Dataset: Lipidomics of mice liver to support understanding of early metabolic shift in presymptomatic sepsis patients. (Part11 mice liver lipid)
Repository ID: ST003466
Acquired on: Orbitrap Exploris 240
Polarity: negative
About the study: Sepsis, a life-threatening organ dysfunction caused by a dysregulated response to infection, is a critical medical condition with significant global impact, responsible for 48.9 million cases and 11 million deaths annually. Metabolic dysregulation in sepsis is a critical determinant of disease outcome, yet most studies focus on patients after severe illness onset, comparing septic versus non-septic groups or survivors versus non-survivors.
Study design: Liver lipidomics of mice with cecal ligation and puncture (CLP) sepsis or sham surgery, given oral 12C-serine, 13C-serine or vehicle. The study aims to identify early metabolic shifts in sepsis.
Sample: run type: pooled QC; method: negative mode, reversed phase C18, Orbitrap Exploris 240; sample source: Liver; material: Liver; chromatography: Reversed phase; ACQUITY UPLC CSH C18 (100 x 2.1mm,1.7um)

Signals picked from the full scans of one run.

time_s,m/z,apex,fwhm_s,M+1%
830,1101.254,9.2e5,3,81
830,803.105,8.1e5,3,67
830,1379.108,5.7e5,8,121
830,1173.221,5.4e5,5,48
830,1114.228,4.7e5,4,-
830,1011.129,4.5e5,5,85
830,893.155,4.4e5,3,-
830,894.156,4.4e5,3,84
830,922.660,3.8e5,3,-
830,1061.242,3.8e5,3,-
830,1056.047,3.5e5,8,-
830,1012.201,3.3e5,4,-
830,1125.209,3.3e5,4,87
830,1055.046,2.9e5,8,-
830,1474.123,2.3e5,7,84
830,1319.144,2.0e5,3,68
830,1083.241,1.8e5,3,68
830,1101.052,1.5e5,5,-
830,927.677,1.5e5,3,-
831,1247.219,7.3e5,4,121
831,461.116,6.8e5,5,44
831,844.643,5.7e5,4,41
831,859.690,4.9e5,5,76
831,507.121,4.2e5,3,-
831,1252.213,3.9e5,5,49
831,1382.218,2.2e5,15,-
831,1372.149,2.1e5,12,-
831,996.078,2.0e5,6,-
831,1415.158,1.9e5,6,78
831,995.078,1.8e5,8,-
831,1245.144,1.7e5,5,108
831,1390.001,1.7e5,6,76
832,828.656,1.3e6,4,58
832,1263.139,8.9e5,11,106
832,1162.225,4.1e5,4,91
832,818.628,3.7e5,3,61
832,896.643,3.0e5,4,55
832,368.889,2.2e5,14,-
832,1279.296,2.0e5,5,-
832,650.868,1.7e5,13,-
832,1473.342,1.7e5,3,83
832,833.674,2.1e5,4,38
833,707.594,8.6e5,4,47
833,758.591,5.0e5,3,-
833,1303.208,3.5e5,14,-
833,1371.150,2.9e5,15,-
833,1305.209,2.7e5,15,-
833,1186.180,2.7e5,3,112
833,210.950,2.4e5,15,-
833,1355.192,2.3e5,4,79
833,1268.137,2.3e5,8,-
833,1383.213,1.7e5,6,-
834,1301.205,1.6e5,14,-
834,238.932,1.5e5,14,-
834,1329.176,5.7e5,6,-
834,1428.120,5.6e5,16,-
834,1430.118,4.9e5,13,90
835,815.178,8.5e5,5,59
835,446.906,4.8e5,89,-
835,1249.498,1.4e6,3,-
835,1273.305,1.4e6,4,123
835,1039.231,1.3e6,3,89
835,1038.235,1.2e6,4,-
835,299.044,1.1e6,4,-
835,201.071,1.0e6,5,-
835,1037.235,9.4e5,4,-
835,1011.200,8.5e5,10,92
835,935.111,7.8e5,4,83
835,1368.254,6.4e5,3,-
835,893.154,6.3e5,4,-
835,1325.198,4.9e5,14,-
835,1014.199,4.7e5,5,-
835,804.106,4.6e5,5,-
835,805.104,4.6e5,5,-
835,508.876,4.4e5,9,-
835,227.497,4.3e5,6,-
835,895.153,4.1e5,5,-
835,1272.301,4.1e5,3,-
835,325.184,3.4e5,439,-
835,226.966,2.9e5,11,-
836,1261.285,1.2e6,3,122
836,203.074,9.6e5,4,-
836,1260.287,7.6e5,5,-
836,1326.190,7.1e5,6,96
836,877.208,5.2e5,5,-
836,227.493,5.1e5,4,-
836,288.936,4.0e5,7,-
836,1347.223,3.5e5,5,-
837,1101.255,8.7e5,5,104
837,1361.291,7.0e5,4,79
837,913.662,5.4e5,3,37
837,1191.097,2.5e5,3,-
838,1267.224,1.5e6,15,-
838,1203.173,1.5e6,8,-
838,1180.175,8.2e5,7,46
838,1013.200,6.4e5,6,-
838,1270.222,5.1e5,5,-
838,440.889,4.1e5,58,-
838,1280.296,3.4e5,2,-
838,1279.299,2.6e5,3,-
839,1338.192,3.1e5,6,-
839,1209.169,3.0e5,4,-
839,1380.222,2.8e5,8,101
839,1206.067,2.5e5,4,-
839,673.098,2.5e5,3,-
839,1175.290,2.1e5,3,54
839,1111.307,2.0e5,3,-
839,1164.161,1.7e5,5,-
839,339.200,1.7e5,13,-
839,491.359,1.5e5,12,-
839,1183.269,1.1e6,4,118
839,1189.231,4.9e5,12,-
839,1253.213,3.5e5,5,-
839,1324.108,2.9e5,4,-
839,1306.209,2.2e5,12,-
839,1304.214,2.1e5,12,-
839,1326.100,2.0e5,6,-
839,952.162,1.8e5,3,-
840,1156.186,2.1e5,3,-
841,1195.148,2.7e5,5,82
841,1193.151,2.1e5,3,102
841,1302.209,2.0e5,7,-
841,1379.222,1.7e5,12,-
841,1489.083,1.6e5,7,-
841,653.087,1.5e5,6,-
841,1339.189,1.4e5,6,-
841,995.077,5.9e5,4,92
841,1121.238,5.1e5,3,59
841,1303.211,3.1e5,12,-
841,1320.144,2.8e5,6,90
841,1305.212,2.4e5,12,-
841,972.190,2.2e5,5,-
841,1042.085,1.9e5,4,-
841,1124.234,1.8e5,3,-
841,1082.244,1.7e5,3,-
841,300.902,1.6e5,12,-
841,1245.147,1.5e5,4,102
841,1041.083,1.5e5,4,-
842,1127.208,1.0e6,5,62
842,1125.208,8.5e5,5,107
842,1233.263,7.0e5,3,93
842,1114.228,4.9e5,5,-
842,1156.169,2.9e5,3,-
842,666.604,2.2e5,4,-
842,1217.227,2.2e5,5,61
842,1215.227,2.1e5,5,-
842,811.126,2.1e5,4,-
842,1133.132,1.7e5,5,-
842,1301.208,1.6e5,7,-
842,806.103,1.5e5,4,-
843,1146.123,3.1e5,3,-
843,1144.134,2.3e5,5,-
843,749.135,1.5e5,6,-
843,637.589,2.3e5,4,-
843,436.877,1.5e5,13,-
844,1206.263,1.4e6,3,108
844,210.950,2.4e5,9,-
845,1404.126,1.5e5,5,116
845,1484.136,1.6e5,5,95
846,1371.160,4.5e5,8,84
846,695.594,3.2e5,4,-
846,299.002,1.6e5,10,-
847,678.604,1.4e6,4,51
847,668.575,6.0e5,4,65
847,935.111,3.7e5,10,91
847,1181.205,2.6e5,3,63
847,1278.300,2.0e5,3,98
847,692.619,1.6e5,4,-
847,1098.202,1.2e6,9,-
847,1151.190,1.1e6,5,105
847,1229.205,9.6e5,6,110
847,1139.242,5.7e5,4,92
847,1185.177,4.7e5,6,90
847,642.560,2.6e5,3,51
847,1225.221,2.6e5,4,86
847,1215.130,1.8e5,6,104
847,1397.236,1.8e5,7,-
848,652.588,5.6e5,4,51
848,1347.159,3.0e5,5,61
848,1174.199,2.2e5,5,-
848,1184.199,1.8e5,4,-
848,1224.227,1.4e5,3,-
849,1243.238,8.7e5,4,82
849,1241.238,5.4e5,3,111
849,1322.254,4.3e5,3,57
849,995.077,4.1e5,4,-
849,997.076,3.6e5,5,70
849,1285.195,3.4e5,3,101
849,842.672,3.1e5,3,46
849,389.077,2.8e5,7,-
849,1343.160,2.7e5,6,107
849,1283.193,2.2e5,3,118
849,256.955,2.1e5,12,-
849,1365.198,1.9e5,3,-
849,493.242,1.8e5,11,-
849,435.082,1.7e5,4,-
849,1366.176,1.6e5,4,-
850,1423.175,3.3e5,7,-
850,611.132,2.4e5,6,-
850,1361.207,2.4e5,3,-
850,249.978,1.5e5,12,-
850,521.083,7.4e5,8,49
850,1143.208,3.6e5,5,112
851,1099.197,1.4e6,9,-
851,1265.228,1.3e6,11,121
851,1268.230,1.1e6,12,82
851,1101.191,7.7e5,9,64
851,1145.096,6.7e5,8,114
851,1402.188,4.2e5,5,82
851,1071.169,2.5e5,6,98
851,612.134,2.0e5,6,-
851,952.159,1.9e5,7,-
852,1191.231,1.4e6,4,71
852,378.918,7.8e5,90,-
852,1055.245,6.8e5,4,-
852,1413.156,6.0e5,5,-
852,201.071,5.8e5,4,-
852,679.607,3.5e5,4,-
852,1193.100,3.2e5,5,79
852,520.909,3.1e5,5,-
852,1265.139,3.0e5,5,-
852,1009.132,2.8e5,3,87
852,1063.652,2.7e5,5,-
852,372.901,2.6e5,6,-
852,232.915,2.4e5,11,-
852,1011.200,2.3e5,8,-
852,1191.100,2.1e5,4,-
852,1411.210,2.1e5,7,-
852,248.900,1.6e5,6,-
852,203.087,1.4e6,4,-
852,298.047,1.4e6,4,-
852,1347.324,1.3e6,4,-
852,1353.191,1.2e6,14,93
852,1322.536,1.1e6,3,107
852,1099.273,9.5e5,4,100
852,1323.118,9.5e5,4,-
852,1334.304,9.0e5,4,109
852,1414.154,8.5e5,9,-
852,299.044,8.4e5,4,-
852,1322.495,7.2e5,3,112
852,951.233,6.9e5,3,95
852,790.144,6.8e5,3,-
852,203.074,6.6e5,4,-
852,1435.310,5.6e5,4,104
852,1325.113,5.3e5,4,-
852,1427.113,4.9e5,11,-
852,1355.304,3.8e5,5,114
852,671.098,3.7e5,4,-
852,1474.125,3.4e5,5,87
852,595.100,3.3e5,8,-
852,330.587,3.2e5,3,63
852,792.142,2.8e5,4,-
852,330.837,2.8e5,3,-
852,729.177,2.6e5,5,-
852,315.058,2.5e5,3,-
852,970.192,2.4e5,12,-
852,1175.288,2.2e5,9,-
852,1438.208,1.9e5,16,-
852,421.226,1.9e5,7,-
852,1473.126,1.7e5,8,-
852,1297.119,1.5e5,6,-
853,1415.151,1.3e6,5,63
853,927.678,7.7e5,6,82
853,461.116,7.0e5,5,38
853,1429.117,7.0e5,10,83
853,445.084,6.7e5,4,-
853,1129.263,6.6e5,4,95
853,507.121,5.6e5,5,-
853,1132.262,4.2e5,3,-
853,995.665,4.0e5,6,-
853,1039.218,3.8e5,4,53
853,1433.321,3.1e5,4,119
853,1441.283,3.1e5,5,68
853,1420.236,2.7e5,4,-
853,593.122,2.3e5,13,-
853,1271.226,2.2e5,7,-
853,227.493,2.2e5,5,-
853,650.867,2.2e5,12,-
853,949.163,2.1e5,8,91
853,803.197,1.7e5,6,-
853,1207.068,1.6e5,10,-
854,817.158,2.5e5,8,-
854,727.107,1.8e5,8,-
854,1375.253,2.2e5,11,104
854,1379.234,1.8e5,12,-
854,523.081,1.7e5,3,-
855,1131.262,4.3e5,6,-
855,896.153,3.9e5,6,-
855,1412.211,3.9e5,7,-
855,1432.122,2.0e5,11,-
855,996.670,1.5e5,4,-
855,1329.196,1.4e5,12,-
856,1444.258,3.4e5,5,104
856,1410.213,2.3e5,3,-
856,596.101,1.6e5,4,-
856,1313.189,4.0e5,16,-
856,210.950,2.2e5,4,-
856,1241.236,1.9e5,5,112
857,893.155,8.4e5,7,91
857,803.105,4.1e5,8,-
857,1431.119,3.5e5,12,-
857,1287.190,3.4e5,6,61
857,1243.241,3.3e5,6,85
857,1143.206,2.9e5,5,-
857,1278.209,2.2e5,5,43
857,235.926,2.1e5,7,-
858,1145.204,3.1e5,5,65
858,1326.198,2.3e5,8,-
858,1482.145,2.3e5,10,107
858,1185.326,2.7e5,3,92
858,1481.143,1.5e5,10,-
859,1405.124,2.1e5,5,60
859,1231.291,1.5e5,3,-
860,1307.275,4.4e5,5,113
861,256.955,1.9e5,10,-
861,1346.161,4.5e5,12,93
861,493.242,2.2e5,7,27
861,1349.154,1.8e5,10,54
861,341.049,1.7e5,5,-
861,1374.165,1.6e5,10,-
862,705.597,9.8e5,5,57
862,806.596,5.4e5,5,72
862,1421.175,4.9e5,13,133
862,762.577,3.9e5,4,55
862,1330.208,2.8e5,4,87
862,1385.275,2.2e5,3,89
862,1453.261,2.1e5,7,77
862,646.613,2.1e5,3,-
862,771.479,1.7e5,5,-
863,1343.162,3.7e5,9,114
863,1306.211,2.6e5,6,-
863,1355.287,1.9e5,9,-
863,1433.214,1.6e5,5,112
863,1281.279,1.6e5,15,70
863,718.616,1.5e5,3,-
863,734.591,4.8e5,4,61
863,299.002,2.0e5,6,-
863,1366.184,1.9e5,8,-
863,1381.219,1.6e5,20,-
864,1345.161,5.7e5,12,-
864,856.688,4.9e5,4,49
864,1372.165,4.2e5,18,-
864,1348.158,3.2e5,12,-
864,679.581,3.0e5,3,40
864,1357.280,2.1e5,10,72
864,780.582,1.7e5,3,-
865,1223.225,2.7e5,7,122
865,1437.211,1.9e5,12,-
865,1301.244,3.6e5,6,112
866,1097.201,1.6e6,4,103
866,310.931,6.7e5,89,-
866,311.169,2.9e5,418,-
866,1447.240,2.4e5,6,-
866,294.953,2.1e5,51,-
866,1194.230,1.8e5,5,-
866,436.877,1.5e5,57,-
867,1368.152,1.3e6,5,80
867,1236.254,9.3e5,5,82
867,298.047,8.0e5,4,-
867,1408.325,7.9e5,4,132
867,1396.575,6.1e5,3,110
867,1367.152,6.0e5,34,-
867,299.044,5.7e5,3,-
867,1396.523,5.1e5,3,-
867,514.893,4.9e5,89,-
867,875.144,4.8e5,5,63
867,1265.140,3.4e5,5,77
867,576.863,2.5e5,27,-
867,1263.140,2.4e5,7,102
867,1359.187,2.3e5,6,-
867,1431.325,2.3e5,5,-
867,1240.142,2.1e5,6,-
867,349.342,2.0e5,3,-
867,951.232,2.0e5,5,-
867,572.852,1.9e5,53,-
867,804.106,1.8e5,5,-
867,424.911,1.7e5,6,-
867,1191.101,1.4e5,5,-
867,1233.256,1.3e6,5,95
867,242.943,1.1e6,93,-
867,1100.273,1.0e6,4,106
867,965.194,9.8e5,5,-
867,966.195,9.7e5,5,83
867,1340.265,9.6e5,5,-
867,1099.273,9.3e5,4,-
867,1421.347,9.2e5,4,99
867,203.087,8.5e5,5,-
867,1457.203,8.1e5,10,112
867,1173.290,5.3e5,4,112
867,1026.253,4.1e5,4,82
867,1025.252,3.9e5,4,-
867,203.074,3.5e5,5,-
867,877.215,2.8e5,4,-
867,504.864,2.3e5,33,-
867,803.196,2.2e5,5,-
867,1299.221,2.1e5,12,-
867,1164.165,1.8e5,5,-
867,708.826,1.5e5,5,-
867,349.842,1.5e5,3,-
867,609.557,1.4e5,6,-
